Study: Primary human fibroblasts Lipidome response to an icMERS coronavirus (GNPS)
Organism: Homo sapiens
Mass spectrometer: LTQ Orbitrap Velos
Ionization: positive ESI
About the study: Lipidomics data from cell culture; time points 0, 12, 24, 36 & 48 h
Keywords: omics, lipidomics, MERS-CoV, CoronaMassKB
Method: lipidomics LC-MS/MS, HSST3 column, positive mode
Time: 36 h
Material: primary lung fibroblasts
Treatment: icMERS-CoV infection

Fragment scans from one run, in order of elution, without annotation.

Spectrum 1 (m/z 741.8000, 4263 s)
strong (>30%): 609.672 610.676
medium (5-30%): 132.138 133.141 592.665
weak (<5%): 296.331 297.334 352.393 353.396 608.669

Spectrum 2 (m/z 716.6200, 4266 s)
strong (>30%): 369.399 370.386 371.379 698.847 699.740
medium (5-30%): 575.700 656.667 658.758 697.882
weak (<5%): 681.719

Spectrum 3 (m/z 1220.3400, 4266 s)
strong (>30%): 609.672 610.675 611.678
medium (5-30%): 608.668 612.681

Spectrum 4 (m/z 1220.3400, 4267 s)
strong (>30%): 609.854 610.820 611.785
medium (5-30%): 608.862 612.775

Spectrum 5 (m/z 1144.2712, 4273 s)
strong (>30%): 891.710 892.717 1084.185 1126.235
medium (5-30%): 608.898 858.133 1009.915 1056.463 1098.021 1127.347

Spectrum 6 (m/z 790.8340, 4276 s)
strong (>30%): 184.073
medium (5-30%): 185.076
weak (<5%): 95.085 97.101 109.101 123.117 124.999 186.077 716.800

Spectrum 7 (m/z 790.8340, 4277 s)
strong (>30%): 755.896 773.942
medium (5-30%): 605.700 737.908 772.948
weak (<5%): 184.020 649.773 716.932 756.695 771.869

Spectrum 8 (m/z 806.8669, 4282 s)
strong (>30%): 184.073
medium (5-30%): 185.076 437.142 438.146 640.668 788.847
weak (<5%): 97.101 124.999 217.121 623.500

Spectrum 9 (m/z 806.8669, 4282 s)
strong (>30%): 771.933 788.980 789.967
medium (5-30%): 184.033 437.249 438.246 731.011 747.754 754.014 771.143

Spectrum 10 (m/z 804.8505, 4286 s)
strong (>30%): 183.999 769.941 786.924 787.866
medium (5-30%): 437.284 520.791 692.038 744.827 746.861 748.916

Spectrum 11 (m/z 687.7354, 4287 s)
strong (>30%): 669.794
medium (5-30%): 431.153 432.308 505.678 519.737 589.776 603.851 617.808 660.972 670.694

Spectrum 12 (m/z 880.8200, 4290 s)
strong (>30%): 578.699 579.678 580.662 581.653 606.706 607.669
medium (5-30%): 552.652 577.713 605.717 863.962

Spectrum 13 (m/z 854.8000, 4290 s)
strong (>30%): 552.684 553.648 580.714 581.667
medium (5-30%): 551.683 579.764
weak (<5%): 837.016

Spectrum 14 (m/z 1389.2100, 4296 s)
strong (>30%): 762.751 765.935 766.835 1329.496 1371.535
medium (5-30%): 738.941 740.264 784.923 807.014 1330.560

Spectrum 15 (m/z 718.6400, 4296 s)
strong (>30%): 369.402 370.403 371.401 701.800
medium (5-30%): 351.225 577.632 699.804 700.833
weak (<5%): 521.893 683.822

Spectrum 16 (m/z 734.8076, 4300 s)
strong (>30%): 717.882
medium (5-30%): 184.074 715.846 717.031
weak (<5%): 367.267 370.399

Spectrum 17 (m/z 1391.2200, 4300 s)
strong (>30%): 764.783 765.925 1331.572 1359.473 1373.606
medium (5-30%): 738.887 767.031 784.946 790.891 1372.497

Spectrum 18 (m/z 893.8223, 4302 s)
strong (>30%): 591.652 592.674 593.673 594.654 605.676 606.675 620.701 763.017
medium (5-30%): 876.039 876.940

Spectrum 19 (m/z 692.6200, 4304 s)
strong (>30%): 97.101 184.072 356.386 692.626
medium (5-30%): 96.909 238.880 361.696 370.225 546.916 583.275

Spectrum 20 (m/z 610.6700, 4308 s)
strong (>30%): 591.945
medium (5-30%): 592.974

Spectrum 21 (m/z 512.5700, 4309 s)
strong (>30%): 357.391 358.394
medium (5-30%): 356.388
weak (<5%): 339.379 340.384

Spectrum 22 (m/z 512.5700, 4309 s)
strong (>30%): 358.400
weak (<5%): 359.018

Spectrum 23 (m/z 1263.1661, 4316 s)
strong (>30%): 638.854 652.727 681.659 1234.313 1246.526
medium (5-30%): 653.825 680.713 1204.443 1245.548 1247.598

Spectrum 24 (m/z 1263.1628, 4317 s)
strong (>30%): 652.633 653.727 680.918 681.809 1245.503
medium (5-30%): 624.719 638.873 903.137 1152.180 1203.502

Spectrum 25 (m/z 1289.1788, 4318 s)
strong (>30%): 543.409 652.835 678.775 680.753 1089.716 1271.528 1272.287
medium (5-30%): 638.690 681.806 712.796

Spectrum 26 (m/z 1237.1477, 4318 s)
strong (>30%): 1219.247
medium (5-30%): 457.369 596.788 610.662 1023.068 1109.494 1119.321 1134.799 1174.419 1177.247

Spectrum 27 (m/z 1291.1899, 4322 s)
strong (>30%): 680.673
medium (5-30%): 652.784 653.794 664.730 694.766 708.771 1231.623 1272.453 1273.580 1274.481

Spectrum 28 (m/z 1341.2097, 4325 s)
strong (>30%): 730.790 734.947 736.777 737.793 738.936 764.839 766.671 1322.473 1323.564 1324.930

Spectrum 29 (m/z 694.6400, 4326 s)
strong (>30%): 369.414 370.438 677.784
medium (5-30%): 327.349 356.408 630.890 676.033 676.818
weak (<5%): 566.700 576.779

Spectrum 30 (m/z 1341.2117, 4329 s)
strong (>30%): 736.736
medium (5-30%): 708.782 734.932 737.651 782.845 1103.123 1325.497
weak (<5%): 680.698 722.771 738.833

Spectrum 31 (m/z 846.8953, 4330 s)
strong (>30%): 184.073
medium (5-30%): 125.000

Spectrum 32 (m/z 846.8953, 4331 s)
strong (>30%): 184.004 812.018 828.968 829.965
medium (5-30%): 547.678 575.697 590.707 661.767 810.961 815.098

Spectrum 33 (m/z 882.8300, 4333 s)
strong (>30%): 580.709 581.673 608.723 609.693
medium (5-30%): 579.714 607.750
weak (<5%): 552.682 553.645 582.556 865.081

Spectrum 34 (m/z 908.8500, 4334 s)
strong (>30%): 606.761 607.721 608.710 609.722
medium (5-30%): 579.700 580.695 605.717 634.755 635.740 892.015

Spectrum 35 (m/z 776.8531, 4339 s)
strong (>30%): 759.940
medium (5-30%): 392.353 758.068 759.049
weak (<5%): 184.052 370.440 385.369

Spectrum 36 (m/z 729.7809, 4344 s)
strong (>30%): 711.875
medium (5-30%): 463.543 477.655 505.598 631.804 645.870 673.833 702.938 710.885 712.699

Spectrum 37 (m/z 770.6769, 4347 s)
strong (>30%): 369.402 637.834 638.861 639.836 752.892 753.799
medium (5-30%): 629.691 751.930
weak (<5%): 636.871 640.842

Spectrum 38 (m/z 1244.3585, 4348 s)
strong (>30%): 608.667 636.699
medium (5-30%): 296.330 324.361 352.392 590.657 618.688

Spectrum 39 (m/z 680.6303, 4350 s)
strong (>30%): 369.364 492.655 590.855 662.600 663.684
medium (5-30%): 383.452 520.777 620.779 622.712 624.674

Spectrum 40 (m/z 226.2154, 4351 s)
strong (>30%): 86.112 100.138 141.057 166.093 167.137 208.144
medium (5-30%): 150.112 168.161 184.172 209.197

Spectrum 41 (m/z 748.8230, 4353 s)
strong (>30%): 184.073 748.825
medium (5-30%): 244.262 272.293 282.315 296.330 300.325 356.388 381.276
weak (<5%): 268.298

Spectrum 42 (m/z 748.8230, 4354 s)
strong (>30%): 381.336 730.905 731.855
medium (5-30%): 184.124 272.328 364.419 688.966
weak (<5%): 385.373 607.891 713.957

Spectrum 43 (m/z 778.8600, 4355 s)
strong (>30%): 761.947
medium (5-30%): 356.442 392.406 743.811 760.209 761.025
weak (<5%): 372.424 409.440 637.733 743.136

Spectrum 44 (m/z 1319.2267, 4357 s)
strong (>30%): 730.832 736.839 737.963 1178.801 1246.272 1284.495 1301.412 1302.664 1303.567
medium (5-30%): 1104.272

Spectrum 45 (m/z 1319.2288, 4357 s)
strong (>30%): 708.757 736.878 1259.460 1301.427
medium (5-30%): 666.851 680.772 681.689 709.835 722.866 1257.552

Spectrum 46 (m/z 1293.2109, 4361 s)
strong (>30%): 710.680 1040.014 1081.997 1130.419 1275.627
medium (5-30%): 652.870 976.231 1177.233 1247.386 1274.733

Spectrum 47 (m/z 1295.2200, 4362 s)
strong (>30%): 1042.951 1235.416 1277.511
medium (5-30%): 695.060 708.871 1040.935 1097.411 1099.349 1239.490 1278.346

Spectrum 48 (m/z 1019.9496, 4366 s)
strong (>30%): 369.397 651.725 737.833
medium (5-30%): 649.699 663.712 689.813 697.750 703.781 731.782 1002.076

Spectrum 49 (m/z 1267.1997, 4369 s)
strong (>30%): 638.721 680.739 1249.566
medium (5-30%): 639.678 640.623 751.887 1096.460 1178.976 1206.411 1250.529

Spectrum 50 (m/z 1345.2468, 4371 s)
strong (>30%): 734.856 736.769
medium (5-30%): 708.854 722.876 737.863 738.886 762.852 1326.566 1327.449 1328.464

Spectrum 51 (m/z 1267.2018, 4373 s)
strong (>30%): 680.742 694.683 708.801 1250.932 1251.721
medium (5-30%): 681.936 692.602 1195.004 1209.214 1237.596

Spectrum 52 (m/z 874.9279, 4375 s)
strong (>30%): 840.094 858.032
medium (5-30%): 575.636 601.705 801.043 822.045 839.286 856.993
weak (<5%): 538.727 577.701

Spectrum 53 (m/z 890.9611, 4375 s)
strong (>30%): 890.969
medium (5-30%): 95.085 97.101 109.101 184.073 296.328 323.329 324.340 567.948 872.960

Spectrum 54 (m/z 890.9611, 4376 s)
strong (>30%): 856.028 873.040 874.143
medium (5-30%): 591.713 605.823 606.810 639.451 816.106 838.165
weak (<5%): 830.869

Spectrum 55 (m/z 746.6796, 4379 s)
strong (>30%): 184.073
medium (5-30%): 185.076
weak (<5%): 97.101 109.102 123.115 125.132 133.085 370.789 573.470 606.553

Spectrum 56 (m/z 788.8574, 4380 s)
strong (>30%): 184.073
medium (5-30%): 788.856
weak (<5%): 109.101 124.999 185.076

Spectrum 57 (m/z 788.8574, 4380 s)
strong (>30%): 184.075 770.990 772.004
medium (5-30%): 284.322 603.703 730.876 752.960 753.995 758.038 770.060

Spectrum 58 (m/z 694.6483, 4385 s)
strong (>30%): 356.387 357.391 576.641 604.672
medium (5-30%): 282.315 338.376 352.394 353.395 548.610 630.687

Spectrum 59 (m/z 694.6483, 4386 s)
strong (>30%): 369.406 576.762 604.817 676.801 677.740
medium (5-30%): 548.766 594.758 630.875 634.833 676.016

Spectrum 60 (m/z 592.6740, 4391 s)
strong (>30%): 592.673
medium (5-30%): 591.663
weak (<5%): 592.339 592.385 592.428 592.470 592.516 592.865 592.907 592.995

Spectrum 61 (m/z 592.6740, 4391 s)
strong (>30%): 592.238 592.898

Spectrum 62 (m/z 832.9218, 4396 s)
strong (>30%): 815.135 816.068
medium (5-30%): 355.208 520.760 576.872 590.939 772.796 798.057

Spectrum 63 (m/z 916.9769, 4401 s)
strong (>30%): 882.096
medium (5-30%): 864.076 899.126 900.133
weak (<5%): 592.832 594.897 843.095 898.193

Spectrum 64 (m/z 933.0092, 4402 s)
strong (>30%): 898.130 914.998 916.159
medium (5-30%): 577.650 605.647 631.792 633.761 659.752 687.778 880.134

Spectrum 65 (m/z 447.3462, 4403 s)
strong (>30%): 141.079 289.115
medium (5-30%): 85.095 99.107 307.154
weak (<5%): 148.972 429.311 431.128

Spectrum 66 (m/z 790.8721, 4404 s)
strong (>30%): 773.053 773.984
medium (5-30%): 534.782 592.822 605.743 756.045 772.258
weak (<5%): 184.147 300.352 730.838

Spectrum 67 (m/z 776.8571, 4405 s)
strong (>30%): 300.325 776.857
medium (5-30%): 184.073 272.294 296.330
weak (<5%): 216.232 268.299 282.314 356.387 758.845

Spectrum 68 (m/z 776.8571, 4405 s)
strong (>30%): 758.948 759.967
medium (5-30%): 272.326
weak (<5%): 392.386 409.462 731.127

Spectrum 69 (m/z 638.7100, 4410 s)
strong (>30%): 638.718
medium (5-30%): 619.945
weak (<5%): 620.932

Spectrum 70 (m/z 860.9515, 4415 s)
strong (>30%): 844.044
medium (5-30%): 842.425 843.190
weak (<5%): 370.393 800.944 824.930 826.082

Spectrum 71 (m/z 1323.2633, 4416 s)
strong (>30%): 1264.336 1294.464 1305.945 1306.593
medium (5-30%): 723.796 735.861 1072.186 1250.626 1265.545 1307.482

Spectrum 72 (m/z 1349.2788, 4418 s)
strong (>30%): 1331.522
medium (5-30%): 722.797 736.763 737.721 738.843 1289.227 1290.666 1291.578 1313.560 1332.617

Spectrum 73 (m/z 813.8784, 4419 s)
strong (>30%): 795.940
medium (5-30%): 183.989 533.661 561.691 589.842 631.863 715.915 729.919 743.977 758.059

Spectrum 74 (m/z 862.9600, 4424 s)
strong (>30%): 862.972
medium (5-30%): 184.073 844.939
weak (<5%): 171.112 196.182 203.138 204.259 283.265 634.816 790.005

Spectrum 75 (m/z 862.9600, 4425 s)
strong (>30%): 845.217 846.040
medium (5-30%): 589.686 844.281
weak (<5%): 577.655 591.729 606.868 803.134 828.052 854.371

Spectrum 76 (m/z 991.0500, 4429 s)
strong (>30%): 577.653 605.706 689.812 691.803 717.839
medium (5-30%): 579.700 663.811 719.885 973.041 974.104

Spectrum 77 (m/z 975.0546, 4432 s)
strong (>30%): 940.147 957.277 958.179
medium (5-30%): 922.283 956.527
weak (<5%): 675.844 701.853 912.243 915.059 915.993

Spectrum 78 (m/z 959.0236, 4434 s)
strong (>30%): 924.124 942.123
medium (5-30%): 906.121 923.195 941.160
weak (<5%): 885.158 898.855 940.087

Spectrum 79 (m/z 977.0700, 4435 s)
strong (>30%): 959.248
medium (5-30%): 941.256 942.180 958.387 960.240
weak (<5%): 675.875 703.856

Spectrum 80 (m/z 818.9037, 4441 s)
strong (>30%): 800.945 802.032
weak (<5%): 184.148 562.808 563.747 590.909 758.872 772.980

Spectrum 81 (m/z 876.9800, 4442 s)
strong (>30%): 563.630 857.959 876.972
medium (5-30%): 562.627 564.634 590.659 591.662 618.689 619.693 858.962

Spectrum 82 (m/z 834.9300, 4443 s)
strong (>30%): 184.073
medium (5-30%): 109.101 124.999 133.086 268.299 322.152 338.384 356.391 772.918
weak (<5%): 810.820

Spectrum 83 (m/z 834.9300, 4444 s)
strong (>30%): 816.934 817.945
medium (5-30%): 355.213 357.242 505.205 563.607 680.907 774.863 775.724 802.989

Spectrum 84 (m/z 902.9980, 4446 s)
strong (>30%): 885.219 886.140
medium (5-30%): 603.674 868.192 884.401
weak (<5%): 601.736 605.764 650.931 842.914 845.139

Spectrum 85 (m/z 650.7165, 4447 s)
strong (>30%): 356.440 632.765
medium (5-30%): 300.347 338.392 450.654 492.731 520.677 562.842 594.805 633.831

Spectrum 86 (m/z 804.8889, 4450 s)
strong (>30%): 300.325 804.888
medium (5-30%): 184.073 272.294 282.315 296.330 328.356 786.875
weak (<5%): 268.299 356.387

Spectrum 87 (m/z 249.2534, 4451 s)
strong (>30%): 118.122 132.138

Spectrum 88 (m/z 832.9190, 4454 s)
strong (>30%): 814.994 816.031
medium (5-30%): 281.080 355.118 356.315 503.299
weak (<5%): 576.725 772.876 787.214 798.007

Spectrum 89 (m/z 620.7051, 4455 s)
strong (>30%): 620.942
medium (5-30%): 620.169

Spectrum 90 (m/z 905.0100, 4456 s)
strong (>30%): 887.108 888.042
medium (5-30%): 603.744 605.680 886.104
weak (<5%): 577.747 631.715 844.999 869.087

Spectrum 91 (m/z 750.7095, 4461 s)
strong (>30%): 184.073 387.289
medium (5-30%): 106.893 121.102 405.785 505.303 511.279 646.763 722.550 743.485

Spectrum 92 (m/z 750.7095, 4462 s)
strong (>30%): 364.330 369.375 390.386 732.726 733.777
medium (5-30%): 387.372 392.368 676.534 690.472 692.612

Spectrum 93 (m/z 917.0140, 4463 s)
strong (>30%): 899.045 900.112
medium (5-30%): 856.863 881.164 882.165
weak (<5%): 631.681 819.180 828.927 858.998 885.193

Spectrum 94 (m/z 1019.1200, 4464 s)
strong (>30%): 109.101 123.115 182.002 209.105 246.183 301.769 605.548 717.669 719.688 991.534

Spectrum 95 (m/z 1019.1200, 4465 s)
strong (>30%): 605.665 717.786 719.821 1001.213
medium (5-30%): 577.573 633.779 689.844 745.938 984.281 1002.106

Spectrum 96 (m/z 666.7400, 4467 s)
strong (>30%): 648.037 666.736
weak (<5%): 649.000

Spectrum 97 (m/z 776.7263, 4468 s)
strong (>30%): 184.073
medium (5-30%): 282.315 296.329 300.325 385.273 392.293 492.547 520.579 576.640 776.729

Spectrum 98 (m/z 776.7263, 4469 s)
strong (>30%): 369.406 392.342 758.895 759.874
medium (5-30%): 385.356 492.696 520.735 591.557 718.824 758.208

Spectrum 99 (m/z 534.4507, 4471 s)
strong (>30%): 516.501 517.476
medium (5-30%): 296.310 474.323 475.460 476.361 490.719 498.423 499.516 515.660

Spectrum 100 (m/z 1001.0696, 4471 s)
strong (>30%): 90.983 97.101 184.073 200.130 225.979 467.491 538.587 548.372 798.209 983.095

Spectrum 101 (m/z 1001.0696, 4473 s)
strong (>30%): 966.210 983.180 984.143
medium (5-30%): 927.276 940.915 945.322 948.257 965.278 966.864 984.969

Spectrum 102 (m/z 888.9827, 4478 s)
strong (>30%): 871.084 872.136
medium (5-30%): 828.954 830.205 854.142
weak (<5%): 576.894 605.193 831.061 843.027 872.903

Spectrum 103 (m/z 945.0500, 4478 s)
strong (>30%): 945.050
medium (5-30%): 95.085 97.101 106.893 109.101 119.115 123.116 264.094 300.325 302.204

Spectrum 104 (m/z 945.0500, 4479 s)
strong (>30%): 927.251 928.125
medium (5-30%): 910.172 926.568
weak (<5%): 370.409 676.794 884.997 886.025 887.041 909.205

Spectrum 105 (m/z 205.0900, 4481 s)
strong (>30%): 149.090 159.121 187.047
medium (5-30%): 71.074 143.183 147.178 150.186 163.172 163.976 188.088

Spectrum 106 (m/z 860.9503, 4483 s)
strong (>30%): 844.076
medium (5-30%): 842.983
weak (<5%): 801.023 824.736 829.144

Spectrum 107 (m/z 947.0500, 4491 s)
strong (>30%): 929.363 930.174
medium (5-30%): 886.848 928.379
weak (<5%): 356.431 884.141 887.505 911.048 912.257 931.113

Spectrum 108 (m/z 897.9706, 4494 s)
strong (>30%): 880.127
medium (5-30%): 393.441 631.953 688.000 758.075 814.068 828.176 842.088 871.167 881.032

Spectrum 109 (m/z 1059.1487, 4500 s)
strong (>30%): 1024.257 1041.272 1042.296
medium (5-30%): 806.699 834.227 984.859 999.351 1000.148 1006.383 1023.070

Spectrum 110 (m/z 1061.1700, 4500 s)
strong (>30%): 122.127 140.824 260.116 367.185 413.274 686.184 694.566 727.113 733.066 993.899

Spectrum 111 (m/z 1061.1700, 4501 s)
strong (>30%): 1043.290
medium (5-30%): 1025.201 1026.319 1044.211
weak (<5%): 661.842 774.182 788.033 1001.108 1006.287 1012.562

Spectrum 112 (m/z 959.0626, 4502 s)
strong (>30%): 941.209 942.192
medium (5-30%): 899.310 923.109 924.190 940.187
weak (<5%): 898.632 901.115 906.225 925.347

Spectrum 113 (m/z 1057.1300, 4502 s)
strong (>30%): 110.920 184.073 234.889 416.159 424.071 508.571 601.462 612.194 703.015 831.251

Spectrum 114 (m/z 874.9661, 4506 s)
strong (>30%): 857.170 858.113
medium (5-30%): 356.441 562.767 575.780 577.538 601.761 814.939 856.494
weak (<5%): 689.844

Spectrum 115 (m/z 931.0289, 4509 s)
strong (>30%): 618.689 931.028
medium (5-30%): 352.393 646.720 913.016
weak (<5%): 324.361 604.673 619.693 622.683 914.018

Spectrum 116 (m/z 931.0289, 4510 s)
strong (>30%): 913.207 914.225
medium (5-30%): 618.830 619.901 646.862 647.916

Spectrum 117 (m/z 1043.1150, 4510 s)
strong (>30%): 184.073 987.620
medium (5-30%): 181.015 243.173 330.747 594.695 758.489 884.022 956.169 1040.290

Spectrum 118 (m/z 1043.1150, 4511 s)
strong (>30%): 1008.257 1025.278 1026.238
medium (5-30%): 715.897 969.177 983.085 990.295
weak (<5%): 687.835 984.001 1006.998
